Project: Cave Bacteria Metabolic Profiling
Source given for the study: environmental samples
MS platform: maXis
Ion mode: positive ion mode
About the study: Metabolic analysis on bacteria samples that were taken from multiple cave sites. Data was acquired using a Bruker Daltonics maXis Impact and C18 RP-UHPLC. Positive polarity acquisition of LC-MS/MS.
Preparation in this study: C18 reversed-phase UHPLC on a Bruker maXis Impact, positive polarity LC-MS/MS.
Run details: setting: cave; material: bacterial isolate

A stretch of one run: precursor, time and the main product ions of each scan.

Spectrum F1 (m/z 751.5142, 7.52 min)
strong (>30%): 751.513
medium (5-30%): 327.226 343.222
weak (<5%): 125.130 133.083 147.042 147.077 162.913 279.197 292.236 327.674 365.145 407.158 439.311 464.861 622.036 637.831 641.380

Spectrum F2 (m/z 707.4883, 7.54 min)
strong (>30%): 707.489
medium (5-30%): 327.225
weak (<5%): 116.071 120.081 133.083 134.090 135.089 156.886 177.114 219.174 284.264 313.286 321.240 343.231 349.296 434.238 474.722 666.089

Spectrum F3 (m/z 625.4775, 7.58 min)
strong (>30%): 622.028 623.031
medium (5-30%): 327.229 393.969 477.987 540.004 541.007
weak (<5%): 328.233 413.974 475.991 558.014

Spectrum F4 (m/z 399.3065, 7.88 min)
strong (>30%): 399.306
medium (5-30%): 108.072 109.066 117.957 143.087 151.980 158.063 213.035 225.120 245.188 260.172 271.135 271.240 311.188 315.103 342.232 359.228 361.277

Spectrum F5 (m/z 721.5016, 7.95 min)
strong (>30%): 577.518 721.505
medium (5-30%): 86.097 115.079 133.064 133.089 164.918 184.886 219.068 222.859 230.113 299.256 327.231 327.286 351.250 369.245 551.503 637.891

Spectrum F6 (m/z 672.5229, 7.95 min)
strong (>30%): 133.086 459.276
medium (5-30%): 87.046 134.097 162.907 177.109 197.224 221.139 299.254 327.224 343.214 351.251 355.227 373.236 389.297 415.258 460.280 672.520

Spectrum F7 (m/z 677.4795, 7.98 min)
strong (>30%): 351.247 677.480
medium (5-30%): 112.097 137.132 257.237 347.268 358.833 368.136 371.215 393.296 434.748 524.481 537.491
weak (<5%): 178.170 290.105 349.259 351.300 557.229

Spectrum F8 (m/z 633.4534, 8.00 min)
strong (>30%): 633.451
medium (5-30%): 351.249
weak (<5%): 95.085 123.115 144.054 211.142 212.209 240.190 267.908 301.140 327.232 329.245 331.229 337.234 352.251 355.212 487.962 538.480

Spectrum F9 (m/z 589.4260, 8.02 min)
strong (>30%): 589.426
weak (<5%): 149.131 152.061 164.931 273.027 289.213 293.216 301.139 306.248 307.265 310.249 311.192 319.222 321.262 351.260 393.208 558.019 559.018

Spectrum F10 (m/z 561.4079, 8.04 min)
strong (>30%): 99.084 107.055 117.090 157.127 225.093 231.067 245.066 289.219 301.144 309.227 319.234 351.101 351.249 352.249 364.784 546.745 558.417 559.394

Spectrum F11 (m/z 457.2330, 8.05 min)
strong (>30%): 457.231
medium (5-30%): 103.058 109.062 145.088 146.916 163.050 171.117 188.068 189.132 229.182 231.094 245.144 283.270 290.109 390.211 414.118 451.361 455.331

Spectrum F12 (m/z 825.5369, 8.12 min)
strong (>30%): 351.249 497.278 498.280
medium (5-30%): 305.240 352.254 499.280 519.260
weak (<5%): 303.224 353.265 441.218 442.216 497.497

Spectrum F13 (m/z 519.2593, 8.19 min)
strong (>30%): 519.260
medium (5-30%): 307.108 308.112 363.173
weak (<5%): 91.073 115.075 181.068 238.185 240.106 251.045 272.879 305.247 329.000 345.219 351.251 364.173 420.234 460.273

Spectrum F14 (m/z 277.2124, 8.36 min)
strong (>30%): 149.023
medium (5-30%): 95.088 107.096 123.077 131.051 133.102 135.924 136.091 147.127 149.139 159.114 166.159 173.137 193.042 195.083 201.167 220.867 275.234

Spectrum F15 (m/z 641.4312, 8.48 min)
strong (>30%): 641.431
medium (5-30%): 108.051 118.088 131.083 229.149 255.280 311.286 314.232 333.279 351.247 352.248 369.285 381.303 389.245 389.278 621.410 639.396 639.534

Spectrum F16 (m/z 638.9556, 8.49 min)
strong (>30%): 115.085 120.086 157.114 161.137 186.124 255.157 327.225 346.293 357.204 371.247 378.278 447.292 506.347 563.375 576.375 621.410 635.517 637.407

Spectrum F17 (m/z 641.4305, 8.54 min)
strong (>30%): 131.083 332.254 641.434
medium (5-30%): 107.078 110.104 113.094 115.085 132.079 137.009 299.284 327.226 333.268 351.237 353.257 365.274 391.312 447.285 639.524

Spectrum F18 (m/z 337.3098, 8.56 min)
strong (>30%): 337.309
medium (5-30%): 84.102 93.068 97.029 97.065 110.102 121.065 125.097 169.129 195.141 197.151 211.166
weak (<5%): 107.082 175.150 178.053 198.156 239.070 271.259

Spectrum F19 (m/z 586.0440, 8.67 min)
strong (>30%): 558.011 586.048
medium (5-30%): 181.087 248.918 267.947 289.936 290.932 301.136 327.232 335.190 347.259 353.015 421.255 422.259 455.987 475.993 559.018 583.350

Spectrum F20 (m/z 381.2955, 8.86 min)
strong (>30%): 97.062 97.105 98.983 103.082 109.097 114.094 127.041 162.999 171.062 191.105 193.031 214.252 253.150 266.284 267.114 270.866 337.947 338.345

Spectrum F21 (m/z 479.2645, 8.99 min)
strong (>30%): 479.264
medium (5-30%): 89.058 135.047 150.026 197.062 199.146 209.240 213.116 299.267 321.258 335.088 346.267 346.311 359.171 383.900 426.383 433.341 476.382

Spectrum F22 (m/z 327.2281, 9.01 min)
strong (>30%): 327.228
medium (5-30%): 81.073 100.067 149.025 164.079 179.174 186.216 193.104 208.097 229.809 230.140 247.246 253.191 263.885 266.144 273.194 285.285 325.210

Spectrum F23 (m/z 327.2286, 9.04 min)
strong (>30%): 327.227
medium (5-30%): 83.061 95.089 147.056 149.136 152.146 156.092 163.151 173.130 177.158 221.106 222.076 238.136 255.995 281.783 287.245 287.309 325.213

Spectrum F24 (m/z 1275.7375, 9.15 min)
strong (>30%): 213.112 231.121 315.179 389.339 407.349
medium (5-30%): 111.044 123.120 129.053 195.098 232.126 255.085 316.181 390.346 408.355 425.358 459.212 533.385 551.391

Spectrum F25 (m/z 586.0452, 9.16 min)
strong (>30%): 558.015
medium (5-30%): 101.030 133.086 208.878 227.998 287.932 290.925 311.946 321.244 370.160 394.001 411.969 432.363 471.341 475.983 478.985 559.019 586.041

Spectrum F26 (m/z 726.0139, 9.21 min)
strong (>30%): 99.082 108.085 117.093 165.011 175.132 389.251 390.254 405.256 447.286 505.334 537.485 538.484 621.399
medium (5-30%): 186.119 406.254 411.271 421.230 450.248

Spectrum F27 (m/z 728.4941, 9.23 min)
strong (>30%): 195.002 537.484 591.528 728.493
medium (5-30%): 97.068 108.083 115.074 117.091 137.110 157.121 164.003 166.125 175.131 186.125 389.253 447.288 505.337 538.489

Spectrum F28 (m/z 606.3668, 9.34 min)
strong (>30%): 107.048 131.049 133.065 144.058 159.080 171.083 220.089 329.152
medium (5-30%): 105.070 106.074 131.085 134.066 151.077 157.068 179.085 183.078 209.096 235.111

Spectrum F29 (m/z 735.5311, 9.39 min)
strong (>30%): 95.086 99.081 233.173 591.530 592.531
medium (5-30%): 108.084 115.074 117.091 175.133 195.004 425.312 438.281 447.285 563.495 564.504 621.408 732.466 733.450

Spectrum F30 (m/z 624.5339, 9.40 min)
strong (>30%): 622.028
medium (5-30%): 115.087 351.299 369.309 540.004 623.029
weak (<5%): 352.284 477.987 558.014

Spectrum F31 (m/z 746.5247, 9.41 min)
strong (>30%): 117.091 157.123 175.132 186.123 371.235 389.250 505.328 563.371 621.416 622.413
medium (5-30%): 233.174 331.210 447.291 603.540 604.534 679.460 737.501 738.501

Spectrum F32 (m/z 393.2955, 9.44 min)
strong (>30%): 149.023
medium (5-30%): 121.028 150.026 393.293
weak (<5%): 151.027

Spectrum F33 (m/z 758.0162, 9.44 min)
strong (>30%): 758.019
medium (5-30%): 99.080 117.091 157.121 176.137 195.003 215.141 365.136 367.272 389.249 413.265 447.291 505.342 617.537 618.550 621.409 681.474 756.510

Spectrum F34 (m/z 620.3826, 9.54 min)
strong (>30%): 477.987 540.005
medium (5-30%): 107.049 115.087 131.049 331.951 351.958 353.955 363.299 381.309 393.969 413.975 415.971 455.985 457.980 475.992 541.008 558.013

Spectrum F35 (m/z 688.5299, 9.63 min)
strong (>30%): 126.054 144.065 364.281 394.293 412.304
medium (5-30%): 96.044 99.048 109.024 133.068 145.068 268.258 334.275 335.273 352.284 365.286 413.315 430.318 670.521

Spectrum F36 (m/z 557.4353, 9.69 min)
strong (>30%): 557.438
weak (<5%): 93.068 95.088 155.096 177.105 180.114 184.063 195.060 213.087 219.221 221.112 298.267 298.325 439.293 460.541 498.653 502.131 554.337

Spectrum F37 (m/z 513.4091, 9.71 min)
strong (>30%): 513.410
medium (5-30%): 256.262 274.271 283.261
weak (<5%): 88.073 102.092 150.135 182.059 212.238 228.231 232.247 257.264 271.210 272.260 284.269 302.307 311.289 511.339

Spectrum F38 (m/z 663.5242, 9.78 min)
strong (>30%): 622.027 663.523
medium (5-30%): 114.054 137.067 253.242 384.326 387.297 388.307 405.305 406.311 523.472 524.477 525.486 549.447 550.452 551.446 646.495 660.537

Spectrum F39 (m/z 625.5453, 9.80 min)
strong (>30%): 622.027 623.030
medium (5-30%): 115.087 393.967 475.991 477.986 540.004 541.007 558.014 624.032
weak (<5%): 331.954 415.970 455.984 478.990 559.017 623.536

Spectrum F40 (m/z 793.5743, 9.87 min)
strong (>30%): 108.084 115.075 117.091 137.107 175.132 233.176
medium (5-30%): 87.046 99.080 118.096 157.121 175.179 195.145 204.155 234.176 251.188 291.225 309.233 425.311

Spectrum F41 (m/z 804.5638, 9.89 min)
strong (>30%): 99.081 108.085 115.075 117.091 157.121 175.134 186.124 233.172 371.238 389.246 447.290 505.334 563.376 621.412 679.459
medium (5-30%): 137.107 331.206 680.461

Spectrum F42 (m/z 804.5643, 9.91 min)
strong (>30%): 108.085 117.091 175.133 313.200 389.249 447.291 505.334 563.375 621.416 679.461 737.495 795.539
medium (5-30%): 99.080 115.076 157.121 233.175 255.153 561.354

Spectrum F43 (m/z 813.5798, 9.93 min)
strong (>30%): 115.075 117.091 157.102 157.119 186.119 233.175 389.251 447.290 505.329 621.422 641.546 642.550 663.530 664.531 665.535 679.465 737.502 738.496

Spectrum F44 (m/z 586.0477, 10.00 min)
strong (>30%): 558.014 559.020 586.046
medium (5-30%): 135.117 167.113 206.975 294.281 312.289 329.956 391.979 455.980 475.990 496.006 558.104 566.502 567.511 567.624 583.446

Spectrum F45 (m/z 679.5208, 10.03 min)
strong (>30%): 115.054 131.049 153.062 159.078 329.153 549.445 661.506 679.522
medium (5-30%): 131.084 157.062 183.083 221.091 235.108 236.117 381.318 403.290 421.300 676.495

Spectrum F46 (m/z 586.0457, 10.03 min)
strong (>30%): 413.975 558.019 586.047
medium (5-30%): 102.050 109.031 176.162 224.006 284.134 284.288 289.948 294.284 312.288 313.292 318.957 324.251 393.324 474.295 559.015

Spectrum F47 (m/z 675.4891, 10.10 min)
strong (>30%): 675.489
medium (5-30%): 433.267 588.456 589.461 657.468
weak (<5%): 95.086 97.070 128.031 145.057 146.062 153.063 280.262 309.255 394.349 415.253 434.267 435.276 570.451

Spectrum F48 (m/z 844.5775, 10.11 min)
strong (>30%): 844.577
medium (5-30%): 117.090 389.249 505.332 563.373 621.407 679.458
weak (<5%): 175.132 186.122 215.142 244.170 273.184 313.201 447.290 506.328 564.383 675.486 737.506

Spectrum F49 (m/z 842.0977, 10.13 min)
strong (>30%): 117.092 157.122 175.133 186.125 233.173 389.249 447.292 505.330 563.376 621.415 675.484 679.457 737.504 795.539
medium (5-30%): 115.074 291.218 313.196 796.546

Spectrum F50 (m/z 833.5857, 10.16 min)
strong (>30%): 108.086 115.075 117.091 157.101 157.124 175.132 233.173 331.204 389.250 447.294 505.332 563.374 619.401 621.415 622.425 679.458 737.497 795.540

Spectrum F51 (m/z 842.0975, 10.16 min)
strong (>30%): 117.090 157.121 175.131 186.123 215.146 233.171 313.197 389.250 447.289 505.332 563.372 621.416 675.488 676.491 679.459 737.501 738.502 795.550

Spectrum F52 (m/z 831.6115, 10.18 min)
strong (>30%): 99.080 115.074 117.090 157.103 175.133 186.123 233.174 331.205 389.249 447.292 505.332 563.371 564.375 621.417 679.457 737.494 795.536
medium (5-30%): 166.130

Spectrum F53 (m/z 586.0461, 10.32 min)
strong (>30%): 558.013
medium (5-30%): 97.099 111.120 175.016 209.234 219.204 248.981 326.264 371.983 413.972 455.988 475.990 496.322 504.316 559.024 560.023 566.505 586.045

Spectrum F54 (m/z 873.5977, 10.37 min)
strong (>30%): 873.600
medium (5-30%): 175.131 186.125 233.173 389.250 447.290 563.377 621.416 679.462
weak (<5%): 117.091 215.140 331.208 503.316 505.333 677.437 737.501 738.506 795.535

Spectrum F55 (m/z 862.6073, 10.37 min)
strong (>30%): 117.091 157.102 157.120 175.133 186.123 233.175 291.216 313.197 389.251 447.292 505.331 563.373 621.418 679.456 737.499 795.538 796.544 853.581

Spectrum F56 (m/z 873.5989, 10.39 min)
strong (>30%): 873.598
medium (5-30%): 117.090 157.103 447.291 505.332 563.372 621.414 679.456 737.503
weak (<5%): 175.132 186.122 215.143 389.249 622.420 680.468 738.503 795.540 853.586

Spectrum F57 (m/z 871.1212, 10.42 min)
strong (>30%): 99.080 157.102 157.122 175.133 186.123 215.143 233.175 331.210 389.249 447.292 505.330 563.373 621.414 679.459 680.462 737.500 738.506 795.538

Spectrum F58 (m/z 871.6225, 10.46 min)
strong (>30%): 117.091 157.103 157.121 175.133 186.123 233.176 331.209 389.249 447.291 505.332 563.372 621.415 679.457 737.494 795.539 796.540 853.581 854.578

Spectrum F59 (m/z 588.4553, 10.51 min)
strong (>30%): 588.456
medium (5-30%): 346.233 347.237 475.996 558.013 559.012 586.049
weak (<5%): 81.073 109.102 131.165 248.984 256.173 334.240 349.247 413.978 455.990 531.425 532.439

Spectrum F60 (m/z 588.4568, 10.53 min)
strong (>30%): 588.457
medium (5-30%): 346.236 558.013
weak (<5%): 109.099 124.003 334.239 347.237 352.027 364.244 365.244 393.975 455.986 475.992 531.428 559.015 574.446 581.192 586.042
